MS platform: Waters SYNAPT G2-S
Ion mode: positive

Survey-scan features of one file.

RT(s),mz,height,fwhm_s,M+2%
326,413.264,3.2e3,113,-
326,298.072,2.8e3,29,-
326,339.177,1.3e3,34,-
330,323.182,4.5e3,42,-
333,337.161,6.0e3,21,-
333,137.988,2.9e3,91,-
333,280.155,2.7e3,12,-
333,453.169,1.5e3,26,-
338,223.130,3.7e3,24,-
342,165.127,5.3e3,17,-
342,277.141,4.3e3,33,-
342,221.115,3.6e3,42,-
342,268.154,3.1e3,34,-
347,253.142,5.3e3,44,-
347,311.182,4.6e3,17,-
351,345.187,4.5e3,17,-
356,455.187,5.8e3,21,-
356,397.254,3.9e3,30,-
356,321.166,3.6e3,37,-
356,433.180,3.5e3,25,-
356,287.124,3.4e3,59,-
356,177.127,3.0e3,33,-
359,315.085,5.8e3,34,-
359,319.150,4.0e3,42,-
363,119.086,6.4e3,55,-
363,107.086,6.2e3,69,-
363,189.127,3.5e3,21,-
368,847.783,4.6e3,42,-
368,848.827,4.1e3,26,-
368,847.509,4.1e3,21,-
368,848.442,3.8e3,21,-
368,811.705,3.6e3,30,-
368,813.703,2.2e3,18,-
377,149.096,3.6e3,69,-
377,203.143,2.7e3,44,-
381,137.096,3.5e3,39,-
386,221.115,4.3e3,21,-
386,323.182,4.2e3,21,-
386,291.119,3.5e3,26,-
386,205.122,3.0e3,44,-
386,263.126,2.8e3,47,-
386,209.153,2.8e3,60,-
386,334.162,2.3e3,21,-
386,123.043,2.3e3,42,-
386,413.212,1.7e3,42,-
389,356.243,6.4e3,30,-
389,399.197,6.1e3,21,-
389,145.102,3.6e3,81,-
389,130.050,3.0e3,30,-
389,147.080,2.2e3,55,-
389,792.588,1.9e3,60,-
389,161.096,1.6e3,51,-
389,295.187,1.6e3,42,-
389,143.086,1.4e3,47,-
393,451.192,7.0e3,21,-
393,224.127,6.5e3,16,-
393,319.151,5.0e3,42,-
393,137.133,4.3e3,34,-
393,125.097,4.3e3,34,-
393,297.168,4.2e3,26,-
393,187.148,4.1e3,21,-
393,341.138,3.9e3,30,-
393,397.254,3.7e3,21,-
393,193.122,3.4e3,21,-
393,309.167,3.3e3,35,-
393,403.172,3.2e3,30,-
393,249.110,2.9e3,47,-
393,435.197,2.9e3,39,-
393,385.161,2.4e3,34,-
393,217.122,2.0e3,42,-
393,351.176,1.2e3,34,-
398,123.117,6.7e3,25,-
398,159.117,6.7e3,26,-
398,365.193,5.8e3,26,-
398,427.192,5.6e3,25,-
398,343.154,4.7e3,26,-
398,173.133,4.6e3,30,-
398,303.156,4.2e3,42,-
398,275.125,3.8e3,65,-
398,391.208,3.7e3,30,-
398,236.127,3.5e3,30,-
398,307.187,3.2e3,25,-
398,349.198,3.0e3,51,-
398,185.133,2.9e3,30,-
398,222.150,2.7e3,35,-
398,128.062,2.7e3,39,-
398,345.168,2.5e3,42,-
398,363.177,2.3e3,37,-
398,115.054,2.2e3,34,-
398,121.065,2.1e3,46,-
398,393.224,2.1e3,55,-
398,433.181,2.1e3,25,-
398,141.070,1.8e3,30,-
398,377.193,1.6e3,47,-
398,171.118,1.5e3,60,-
402,294.169,5.7e3,34,-
402,327.159,5.6e3,34,-
402,437.176,5.2e3,22,-
402,293.172,5.0e3,37,-
402,181.123,4.6e3,34,-
402,321.167,3.8e3,39,-
402,449.177,3.4e3,35,-
402,291.156,3.0e3,51,-
402,305.173,2.9e3,39,-
402,353.193,2.7e3,17,-
402,189.164,2.5e3,35,-
402,389.193,2.5e3,51,-
402,287.126,2.1e3,47,-
407,351.213,6.8e3,39,-
407,109.101,6.3e3,64,-
407,161.132,4.0e3,56,-
407,373.162,2.5e3,22,-
407,413.264,2.2e3,104,-
407,277.177,1.6e3,80,-
411,213.146,4.8e3,30,-
411,216.138,3.4e3,30,-
411,379.244,2.3e3,63,-
411,140.069,1.9e3,184,-
411,379.209,1.1e3,16,-
416,320.183,4.7e3,21,-
416,292.152,4.6e3,21,-
416,453.207,3.9e3,26,-
416,381.259,3.7e3,35,-
416,307.151,3.1e3,47,-
416,177.091,2.4e3,30,-
416,411.234,2.2e3,46,-
416,249.185,1.9e3,60,-
416,405.186,1.4e3,25,-
416,194.117,1.4e3,47,-
419,179.107,6.1e3,38,-
419,347.182,4.6e3,47,-
419,387.177,3.3e3,35,-
419,373.198,2.2e3,63,-
419,259.094,1.2e3,26,-
423,203.179,5.5e3,33,-
423,247.168,3.5e3,55,-
423,265.178,3.3e3,51,-
423,118.087,2.2e3,239,-
423,375.214,1.9e3,33,-
423,163.148,1.5e3,73,-
428,293.137,5.7e3,12,-
428,417.187,3.3e3,21,-
428,335.183,2.3e3,60,-
428,359.184,1.7e3,54,-
428,377.229,1.4e3,38,-
432,236.166,6.9e3,17,-
432,261.146,6.1e3,33,-
432,118.066,4.0e3,60,-
432,352.247,1.8e3,38,-
432,297.144,1.1e3,159,-
432,198.112,8.0e2,25,-
437,188.108,4.9e3,25,-
437,375.177,4.5e3,30,-
437,318.167,4.3e3,33,-
437,245.115,3.5e3,50,-
437,285.075,2.2e3,33,-
437,317.172,2.0e3,42,-
440,309.205,4.7e3,33,-
440,254.175,3.4e3,17,-
440,137.987,8.1e2,38,-
445,329.171,4.8e3,33,-
445,223.169,3.1e3,16,-
449,225.148,6.4e3,17,-
449,271.187,6.0e3,12,-
449,275.161,6.0e3,21,-
449,181.159,4.5e3,12,-
449,245.078,3.5e3,12,-
453,301.179,5.0e3,12,-
453,595.282,3.0e3,21,-
453,401.191,2.5e3,29,-
453,555.290,2.4e3,12,-
453,305.207,2.3e3,21,-
453,291.193,2.0e3,33,-
453,293.208,1.6e3,112,-
453,537.280,1.4e3,16,-
453,350.230,1.2e3,29,-
453,305.171,1.1e3,17,-
453,290.088,8.8e2,45,-
453,141.071,7.3e2,41,-
457,423.233,6.2e3,26,-
457,333.203,2.5e3,38,-
457,373.161,1.7e3,21,-
457,343.188,8.7e2,36,-
461,383.294,3.5e3,24,-
461,366.134,3.5e3,21,-
461,345.203,1.6e3,29,-
461,336.220,8.7e2,24,-
461,377.226,7.2e2,33,-
461,167.986,5.7e2,87,-
466,801.359,5.0e3,17,-
466,359.219,5.1e2,33,-
470,247.167,6.0e3,17,-
470,357.204,3.3e3,25,-
470,336.249,2.7e3,24,-
470,729.448,1.4e3,71,-
470,145.955,4.1e2,41,-
474,335.218,3.9e3,38,-
474,445.220,3.6e3,16,-
474,483.177,2.0e3,21,-
474,756.897,6.8e2,46,-
